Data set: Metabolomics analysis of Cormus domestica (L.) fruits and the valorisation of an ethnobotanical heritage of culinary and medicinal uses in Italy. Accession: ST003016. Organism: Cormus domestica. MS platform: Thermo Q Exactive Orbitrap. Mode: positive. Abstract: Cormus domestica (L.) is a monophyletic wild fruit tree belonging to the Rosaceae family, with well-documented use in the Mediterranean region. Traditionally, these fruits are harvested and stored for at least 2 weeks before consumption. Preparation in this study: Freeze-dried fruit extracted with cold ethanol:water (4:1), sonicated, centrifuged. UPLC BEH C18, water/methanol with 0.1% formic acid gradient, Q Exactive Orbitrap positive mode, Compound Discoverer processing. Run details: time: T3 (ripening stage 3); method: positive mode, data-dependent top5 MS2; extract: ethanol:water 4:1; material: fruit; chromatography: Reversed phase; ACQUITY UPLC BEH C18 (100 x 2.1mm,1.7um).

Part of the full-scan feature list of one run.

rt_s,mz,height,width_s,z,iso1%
788,335.9036,1.0e6,9,-,-
788,659.5003,8.6e5,6,-,-
788,322.9047,8.0e5,14,-,-
788,111.0205,7.7e5,16,-,-
788,288.9559,7.6e5,12,-,-
788,98.9612,5.8e5,14,-,-
788,197.1147,5.6e5,5,-,-
788,133.9726,5.3e5,8,-,-
788,71.9881,5.2e5,7,-,-
788,84.9570,5.0e5,4,-,-
788,155.0292,4.6e6,9,-,-
788,905.7561,4.5e6,9,1,60
788,332.8953,3.7e6,11,-,-
788,170.9442,1.5e6,11,-,-
788,107.9597,1.5e6,13,-,-
788,110.9782,1.2e6,11,-,-
788,89.9608,8.9e5,17,-,-
788,900.8001,8.1e5,6,-,-
788,95.9544,7.8e5,12,-,-
788,106.9636,6.1e5,24,-,-
789,127.0344,3.3e6,10,-,-
789,318.9087,1.8e6,11,-,-
789,317.1147,1.2e6,14,-,-
789,152.0081,8.6e5,10,-,-
789,143.9526,8.5e5,13,-,-
789,124.9722,8.4e5,15,-,-
789,291.0051,7.5e5,13,-,-
789,164.9903,4.9e5,12,-,-
790,921.7301,3.6e6,8,1,68
790,149.0232,2.9e6,16,-,-
790,172.9712,1.7e6,13,-,-
790,176.9788,1.1e6,11,-,-
790,174.9682,1.0e6,12,-,-
790,290.8785,7.9e5,11,-,-
790,205.0859,7.3e5,18,-,-
790,84.0807,6.2e5,80,-,-
790,174.9877,5.2e5,7,-,-
791,181.0286,3.5e6,15,-,-
791,167.0493,3.2e6,9,-,-
791,135.0231,2.5e6,12,-,-
791,207.0016,1.9e6,14,-,-
791,128.9887,1.8e6,12,-,-
791,219.0263,1.7e6,13,-,-
791,320.9053,9.8e5,10,-,-
791,121.0438,9.0e5,8,-,-
791,288.8791,8.4e5,10,-,-
791,333.0487,7.1e5,5,-,-
791,170.0962,5.7e5,114,-,-
791,341.8960,5.4e5,8,-,-
791,217.1433,5.4e5,5,-,-
791,288.9895,3.4e6,13,-,-
791,290.9865,2.0e6,12,-,-
791,172.9725,1.7e6,5,-,-
791,292.9852,1.4e6,13,-,-
791,174.9691,8.6e5,6,-,-
791,270.9788,5.6e5,12,-,-
792,192.0865,6.4e5,39,-,-
792,241.0679,5.7e5,8,-,-
793,172.9881,1.4e6,8,-,-
794,370.9238,1.6e6,4,-,-
794,292.9077,1.3e6,11,-,-
794,318.8712,1.2e6,6,-,-
794,294.9046,1.1e6,5,-,-
794,320.8690,9.4e5,7,-,-
794,316.8739,8.7e5,8,-,-
794,372.9205,7.5e5,5,-,-
794,296.9027,7.1e5,5,-,-
794,322.8664,6.3e5,5,-,-
794,116.9914,6.3e5,13,-,-
794,396.8871,6.2e5,4,-,-
794,260.8815,4.8e5,3,-,-
795,162.9497,6.2e6,5,1,15
795,216.9993,5.6e6,5,-,-
795,249.0255,3.4e6,5,-,-
795,166.9457,2.2e6,5,-,-
795,173.9471,1.2e6,5,-,-
795,166.0021,1.1e6,5,-,-
795,235.0098,1.0e6,5,-,-
795,194.9757,9.9e5,6,-,-
795,196.9729,6.8e5,3,-,-
795,225.9996,6.1e5,3,-,-
795,308.8800,5.8e5,5,-,-
795,310.8768,5.2e5,3,-,-
795,123.0127,5.0e5,4,-,-
795,154.9555,2.2e6,4,-,-
795,130.9235,1.9e6,5,-,-
795,214.9893,1.8e6,5,-,-
795,156.9540,1.7e6,3,-,-
795,132.9205,1.7e6,5,-,-
795,171.9500,1.3e6,5,-,-
795,138.9832,1.0e6,5,-,-
795,168.9424,9.2e5,4,-,-
795,238.9559,7.3e5,3,-,-
796,143.0334,9.0e5,5,-,-
796,161.9502,8.8e5,3,-,-
796,233.1470,5.0e5,5,-,-
796,317.8720,4.7e5,3,-,-
797,96.9533,4.1e6,8,-,-
797,148.9531,3.6e6,13,-,-
797,143.9986,2.7e6,9,-,-
797,154.9762,1.0e6,7,-,-
797,176.0247,9.2e5,9,-,-
797,122.9612,7.6e5,8,-,-
797,178.9998,6.2e5,18,-,-
797,156.9744,5.7e5,6,-,-
798,112.9657,5.8e6,18,-,-
798,180.9792,3.7e6,9,-,-
798,269.9107,3.5e6,7,-,-
798,103.9554,2.7e6,15,-,-
798,130.9628,1.6e6,27,-,-
798,182.9776,1.6e6,10,-,-
798,293.8772,1.5e6,6,-,-
798,310.9246,1.4e6,5,-,-
798,312.9228,1.3e6,5,-,-
798,295.8747,1.3e6,8,-,-
798,325.9035,1.2e6,6,-,-
798,105.9536,1.2e6,12,-,-
798,327.9006,9.1e5,6,-,-
798,266.9248,8.5e5,6,-,-
798,297.8728,8.4e5,8,-,-
798,244.8783,7.8e5,8,-,-
798,237.8843,7.4e5,7,-,-
798,161.9140,7.4e5,9,-,-
798,247.8799,6.9e5,5,-,-
798,190.0039,6.5e5,10,-,-
798,160.9529,6.5e5,22,-,-
798,133.9586,6.1e5,28,-,-
798,199.9738,5.8e5,8,-,-
798,278.8984,5.7e5,6,-,-
798,280.8966,5.6e5,5,-,-
798,249.8782,5.4e5,6,-,-
798,111.9817,4.8e5,10,-,-
798,153.0336,3.6e6,23,-,-
798,162.9889,3.1e6,20,-,-
798,114.9639,2.8e6,20,-,-
798,160.0054,2.5e6,24,-,-
798,280.9954,2.0e6,22,-,-
798,157.9777,1.8e6,19,-,-
798,271.9088,1.5e6,7,-,-
798,156.0419,1.5e6,10,-,-
798,287.9900,1.3e6,12,-,-
798,146.9739,7.4e5,32,-,-
798,252.9091,6.9e5,8,-,-
798,296.9092,6.8e5,6,-,-
798,120.9945,6.2e5,16,-,-
798,298.9071,6.0e5,5,-,-
798,301.9369,5.7e5,6,-,-
798,186.0453,5.0e5,24,-,-
799,140.0681,2.3e6,18,-,-
799,219.0264,1.7e6,14,-,-
799,197.0105,8.3e5,19,-,-
799,224.9142,8.0e5,6,-,-
799,171.9429,6.0e5,5,-,-
799,107.0282,5.6e5,19,-,-
799,289.9878,5.2e5,12,-,-
799,254.9073,4.7e5,7,-,-
800,88.9682,9.6e5,33,-,-
800,171.9892,9.2e5,27,-,-
800,226.9124,6.3e5,7,-,-
801,165.9847,1.2e6,23,-,-
801,159.9616,1.0e6,25,-,-
801,100.9318,6.8e5,33,-,-
802,157.9634,2.2e6,26,-,-
802,182.0234,1.4e6,13,-,-
802,167.0311,7.1e5,159,-,-
802,201.0758,5.7e5,19,-,-
804,127.9792,5.2e6,38,-,-
804,86.9526,8.1e5,26,-,-
805,175.9884,1.8e6,25,-,-
805,143.0337,1.7e6,9,-,-
805,160.9899,1.2e6,15,-,-
805,119.9867,1.0e6,21,-,-
805,262.9848,7.8e5,27,-,-
805,250.9714,5.4e5,67,-,-
805,282.9966,5.3e5,47,-,-
805,194.0074,5.2e5,19,-,-
805,177.9923,4.8e5,26,-,-
805,198.0971,3.4e6,40,1,7
805,149.9973,1.3e6,18,-,-
805,168.0078,7.8e5,25,-,-
805,284.9999,6.9e5,19,-,-
805,164.9771,6.4e5,32,-,-
808,115.0389,2.2e6,13,-,-
809,191.9718,1.5e6,42,-,-
809,145.9898,1.8e6,34,-,-
809,251.9729,5.0e5,58,-,-
810,171.0333,1.8e6,29,-,-
810,172.0324,1.7e6,29,-,-
810,127.0752,4.8e5,21,-,-
811,174.0286,1.3e6,30,-,-
812,184.9888,7.9e5,38,-,-
813,178.9636,7.7e5,47,-,-
814,269.2474,6.6e5,67,-,-
814,161.9812,1.6e6,35,-,-
817,297.2788,6.5e5,63,-,-
818,122.9738,1.9e6,43,-,-
819,143.0338,2.2e6,34,-,-
821,139.0388,5.9e5,22,-,-
823,127.0752,4.8e5,11,-,-
825,219.0264,2.7e6,5,-,-
825,288.9895,1.6e6,5,-,-
825,290.9864,9.4e5,5,-,-
825,104.1069,8.9e5,6,-,-
825,90.9766,7.1e5,7,-,-
825,292.9851,6.2e5,5,-,-
836,149.0232,4.8e5,13,-,-
838,205.0681,4.8e6,3,-,-
838,120.9807,1.8e6,39,-,-
838,288.9894,1.2e6,3,-,-
844,271.2631,1.3e6,56,-,-
844,299.2945,9.8e5,70,-,-
848,102.9702,4.0e6,52,-,-
857,148.9757,8.3e5,69,-,-
858,143.0338,2.2e6,26,-,-
859,135.9453,5.5e5,43,-,-
862,120.9807,1.8e6,7,-,-
868,102.9702,3.7e6,10,-,-
868,143.0338,2.2e6,6,-,-
872,143.0338,2.0e6,7,-,-
875,125.9862,1.7e6,6,-,-
879,143.0338,1.8e6,6,-,-
881,125.9862,1.8e6,6,-,-
886,143.0338,1.9e6,5,-,-
886,125.9862,1.9e6,16,-,-
890,148.9757,6.1e5,9,-,-
893,143.0338,1.9e6,7,-,-
